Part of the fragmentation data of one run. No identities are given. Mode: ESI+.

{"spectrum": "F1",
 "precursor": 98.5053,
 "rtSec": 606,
 "peakList": [[77.9918, 7], [85.9989, 5], [86.9966, 100], [87.9957, 6], [90.9403, 8], [96.0022, 92], [97.0024, 16]]}

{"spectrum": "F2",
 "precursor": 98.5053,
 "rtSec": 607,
 "peakList": [[77.9902, 6], [85.9980, 6], [86.9971, 100], [90.9406, 8], [96.0027, 93], [97.0024, 9]]}

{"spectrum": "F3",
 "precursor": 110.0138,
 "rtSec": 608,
 "peakList": [[77.9910, 7], [85.9988, 6], [86.9966, 100], [95.0047, 6], [96.0022, 71], [99.0061, 9], [105.0077, 6]]}

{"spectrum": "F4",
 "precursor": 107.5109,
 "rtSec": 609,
 "peakList": [[74.9312, 5], [77.0313, 8], [82.9880, 8], [85.9981, 92], [86.9987, 39], [87.1154, 11], [88.9247, 19], [90.9409, 5], [93.0129, 18], [95.0036, 100], [96.0018, 17], [97.0085, 7], [98.0075, 15], [104.0070, 9], [105.0103, 10]]}

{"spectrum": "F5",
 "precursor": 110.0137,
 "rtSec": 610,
 "peakList": [[77.9904, 8], [85.9989, 5], [86.9964, 100], [95.0047, 6], [96.0023, 74], [99.0070, 8], [105.0084, 7]]}

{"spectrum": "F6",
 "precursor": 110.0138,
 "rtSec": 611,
 "peakList": [[77.9911, 8], [85.9990, 6], [86.9965, 100], [96.0027, 64], [99.0060, 6], [105.0083, 8]]}

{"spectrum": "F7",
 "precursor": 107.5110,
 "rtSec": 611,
 "peakList": [[76.9951, 15], [84.0069, 12], [84.9982, 16], [85.9991, 97], [86.9981, 42], [87.1187, 7], [88.9231, 20], [89.9266, 13], [93.0131, 26], [95.0037, 100], [95.9994, 42], [97.0047, 10], [97.9435, 9], [99.9393, 9], [104.0126, 24]]}

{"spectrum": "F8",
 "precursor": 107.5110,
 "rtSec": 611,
 "peakList": [[85.9660, 12], [85.9975, 74], [86.9966, 100], [88.9277, 15], [93.0172, 20], [95.0043, 79], [96.0005, 28], [97.9419, 9], [104.0089, 13]]}

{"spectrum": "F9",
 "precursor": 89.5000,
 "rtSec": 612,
 "peakList": [[77.9905, 14], [85.9989, 10], [86.9962, 100]]}

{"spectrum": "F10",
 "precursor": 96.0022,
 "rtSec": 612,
 "peakList": [[81.9866, 24], [84.0085, 25], [85.9978, 100], [86.9960, 28], [88.0057, 24], [93.0119, 18], [94.0039, 40], [94.1059, 17]]}

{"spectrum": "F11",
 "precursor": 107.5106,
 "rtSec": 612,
 "peakList": [[75.0011, 7], [85.9993, 100], [86.9971, 45], [88.9224, 8], [88.9478, 6], [90.9406, 12], [93.0174, 19], [95.0034, 69], [96.0023, 30], [97.9449, 6], [104.0098, 9], [105.0042, 5]]}

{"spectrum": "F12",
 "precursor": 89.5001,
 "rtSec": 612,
 "peakList": [[77.9908, 8], [85.9980, 11], [86.9967, 100]]}

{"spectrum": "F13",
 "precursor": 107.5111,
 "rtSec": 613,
 "peakList": [[85.9989, 100], [86.9964, 27], [88.9250, 5], [90.9414, 14], [93.0104, 5], [95.0068, 28], [96.0034, 7], [96.9442, 6], [97.9469, 4], [99.0140, 14], [104.0157, 7]]}

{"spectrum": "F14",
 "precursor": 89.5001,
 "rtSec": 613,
 "peakList": [[77.9911, 5], [85.9987, 15], [86.9964, 100]]}

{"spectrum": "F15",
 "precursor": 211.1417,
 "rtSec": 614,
 "peakList": [[84.9560, 7], [86.0923, 17], [98.0562, 10], [99.9437, 6], [125.9563, 8], [125.9825, 7], [127.0834, 5], [132.9493, 5], [147.9655, 8], [149.9369, 5], [154.0686, 7], [155.1425, 6], [173.0522, 11], [174.9758, 6], [183.1405, 9], [188.9644, 10], [193.9298, 5], [211.1419, 100]]}

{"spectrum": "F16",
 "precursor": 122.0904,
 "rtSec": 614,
 "peakList": [[88.0151, 10], [90.9382, 11], [97.9418, 5], [99.9416, 16], [103.0478, 5], [105.0634, 100], [106.0651, 7], [110.0063, 6], [111.0107, 5], [113.9571, 52], [117.9516, 19], [122.0904, 19]]}

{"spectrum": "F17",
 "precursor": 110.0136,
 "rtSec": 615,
 "peakList": [[77.9902, 9], [85.9982, 7], [86.9965, 100], [95.0046, 5], [96.0019, 66], [99.0057, 8], [105.0083, 7]]}

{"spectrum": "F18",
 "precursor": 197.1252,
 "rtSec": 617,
 "peakList": [[98.0536, 5], [110.0471, 4], [112.0819, 8], [114.9579, 8], [119.9491, 7], [125.9545, 4], [126.9659, 6], [131.9478, 10], [141.1346, 6], [141.9779, 5], [142.9979, 7], [143.9177, 6], [149.9529, 7], [150.9399, 5], [152.0620, 5], [154.0653, 5], [154.0755, 7], [155.0401, 6], [155.0796, 6], [169.1325, 6], [169.9771, 7], [172.9673, 10], [174.9636, 5], [190.9414, 5], [190.9862, 15], [195.1088, 6], [197.1247, 100]]}

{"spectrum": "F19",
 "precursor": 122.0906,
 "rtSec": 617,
 "peakList": [[79.0462, 10], [80.9283, 4], [90.9422, 22], [99.9425, 29], [100.9368, 8], [105.0631, 100], [111.9636, 5], [113.9551, 9], [116.9980, 4], [117.9512, 17], [122.0900, 19]]}

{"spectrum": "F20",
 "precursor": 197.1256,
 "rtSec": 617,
 "peakList": [[90.9390, 8], [98.0638, 10], [100.9247, 6], [101.9227, 6], [102.9501, 4], [118.9374, 7], [124.9946, 4], [131.9444, 10], [140.9434, 6], [141.1378, 10], [145.9315, 7], [148.9559, 7], [149.0530, 7], [154.0696, 9], [154.9596, 5], [155.0737, 7], [156.0711, 11], [164.1350, 7], [169.1251, 13], [169.1432, 9], [172.9833, 10], [178.9171, 5], [197.1256, 100]]}

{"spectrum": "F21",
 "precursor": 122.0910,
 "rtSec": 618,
 "peakList": [[79.0479, 7], [90.9388, 16], [99.9432, 6], [105.0628, 100], [106.0715, 5], [113.9577, 20], [122.0913, 18]]}

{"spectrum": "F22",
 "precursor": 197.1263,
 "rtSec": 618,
 "peakList": [[98.0557, 8], [99.9193, 4], [106.9886, 4], [110.0616, 3], [117.9314, 4], [119.9458, 4], [121.0705, 4], [122.0573, 4], [124.1102, 6], [131.9663, 4], [136.9336, 4], [137.0564, 6], [140.9471, 3], [142.9662, 7], [143.9731, 5], [150.1454, 5], [154.0695, 23], [154.9632, 10], [163.9377, 4], [167.9708, 7], [168.1156, 4], [169.1356, 6], [172.9751, 4], [174.9294, 6], [181.9531, 3], [186.9865, 4], [194.9784, 7], [197.1280, 100]]}

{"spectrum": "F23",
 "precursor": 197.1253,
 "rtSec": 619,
 "peakList": [[86.0508, 5], [98.0529, 12], [100.0656, 5], [113.9308, 6], [123.9579, 8], [124.1066, 5], [125.1098, 8], [128.9453, 5], [140.9524, 8], [141.1395, 11], [142.9959, 6], [143.9728, 5], [153.0630, 4], [154.0703, 28], [157.9943, 6], [158.0292, 5], [163.1057, 4], [168.0448, 8], [169.1279, 11], [182.9799, 9], [185.9573, 6], [197.1233, 100]]}

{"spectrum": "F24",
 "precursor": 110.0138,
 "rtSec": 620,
 "peakList": [[77.9911, 6], [85.9992, 4], [86.9966, 100], [96.0024, 74], [99.0066, 11], [105.0084, 10], [110.0135, 5]]}

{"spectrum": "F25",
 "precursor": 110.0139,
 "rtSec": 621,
 "peakList": [[77.9913, 7], [85.9987, 5], [86.9970, 100], [95.0047, 5], [96.0030, 87], [99.0068, 11], [105.0090, 9]]}

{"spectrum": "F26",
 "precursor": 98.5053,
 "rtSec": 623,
 "peakList": [[76.9851, 7], [85.9992, 7], [86.9966, 100], [96.0024, 64], [96.9958, 6]]}

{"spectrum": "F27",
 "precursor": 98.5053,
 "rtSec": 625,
 "peakList": [[84.0001, 13], [86.9970, 100], [95.0062, 10], [96.0030, 91]]}

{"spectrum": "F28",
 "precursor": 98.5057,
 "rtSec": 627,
 "peakList": [[77.9899, 21], [85.9998, 20], [86.9965, 95], [87.0535, 11], [92.9942, 5], [93.9831, 5], [95.0060, 9], [96.0021, 100], [97.0035, 9]]}

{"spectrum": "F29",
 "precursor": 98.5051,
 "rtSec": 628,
 "peakList": [[77.9916, 5], [86.9960, 90], [88.0019, 4], [94.9995, 5], [96.0020, 100]]}

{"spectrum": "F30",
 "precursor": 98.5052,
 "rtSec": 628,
 "peakList": [[85.9986, 7], [86.9965, 100], [90.9413, 9], [96.0016, 82]]}

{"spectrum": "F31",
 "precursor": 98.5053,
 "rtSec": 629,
 "peakList": [[82.9885, 10], [86.9968, 100], [87.0195, 6], [95.0023, 12], [96.0018, 75], [97.0027, 24]]}

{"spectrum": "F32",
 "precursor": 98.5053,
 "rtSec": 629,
 "peakList": [[86.9971, 50], [89.9344, 4], [90.9377, 12], [95.0032, 5], [96.0023, 100]]}

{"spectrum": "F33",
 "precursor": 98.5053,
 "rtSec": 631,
 "peakList": [[77.9941, 12], [86.9981, 98], [90.9385, 10], [96.0039, 100], [97.0034, 12]]}

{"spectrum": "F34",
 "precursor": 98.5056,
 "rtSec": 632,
 "peakList": [[77.9921, 8], [86.9969, 100], [87.0597, 9], [90.9413, 10], [90.9813, 12], [95.0055, 15], [96.0030, 68], [97.0030, 11]]}

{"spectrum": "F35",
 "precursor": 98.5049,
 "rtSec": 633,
 "peakList": [[86.9962, 100], [87.9977, 6], [90.9382, 7], [95.0029, 10], [96.0018, 77]]}

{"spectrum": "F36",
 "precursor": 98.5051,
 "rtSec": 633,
 "peakList": [[77.9901, 24], [85.9968, 10], [86.9965, 76], [88.0147, 8], [95.0034, 11], [96.0019, 100]]}

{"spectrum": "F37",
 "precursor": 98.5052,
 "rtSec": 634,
 "peakList": [[77.9882, 12], [86.0009, 14], [86.9964, 67], [90.9393, 6], [96.0023, 100]]}

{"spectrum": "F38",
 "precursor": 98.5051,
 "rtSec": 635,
 "peakList": [[77.9915, 16], [78.9860, 15], [86.9968, 76], [87.9967, 20], [96.0035, 100], [96.0241, 20], [96.9978, 7]]}

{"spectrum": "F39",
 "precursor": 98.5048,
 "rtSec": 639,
 "peakList": [[86.0000, 13], [86.9971, 100], [96.0003, 43]]}

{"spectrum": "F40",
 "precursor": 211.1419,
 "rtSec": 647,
 "peakList": [[86.0753, 5], [86.0895, 7], [98.0534, 8], [114.0855, 10], [126.0730, 5], [127.0779, 2], [134.0693, 4], [138.1246, 14], [143.9882, 2], [145.0426, 3], [151.0278, 3], [154.0683, 13], [155.1127, 3], [155.1632, 3], [155.8078, 2], [161.9541, 5], [166.1140, 3], [167.1509, 3], [168.9215, 5], [169.0732, 2], [178.9118, 5], [182.9567, 3], [183.1498, 6], [185.1567, 5], [186.9564, 4], [204.9547, 3], [211.1418, 100]]}

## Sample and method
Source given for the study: Homo sapiens
MS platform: maXis
Study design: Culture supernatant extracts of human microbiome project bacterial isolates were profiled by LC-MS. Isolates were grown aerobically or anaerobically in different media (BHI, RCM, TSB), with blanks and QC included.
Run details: material: culture supernatant; extract: SPE, 100% methanol elution; medium: tryptic soy broth; strain: Streptococcus intermedius F0413; method: C18 reverse phase, positive ESI, maXis Impact HD; setting: aerobic
Title: HMP cultures full set
MassIVE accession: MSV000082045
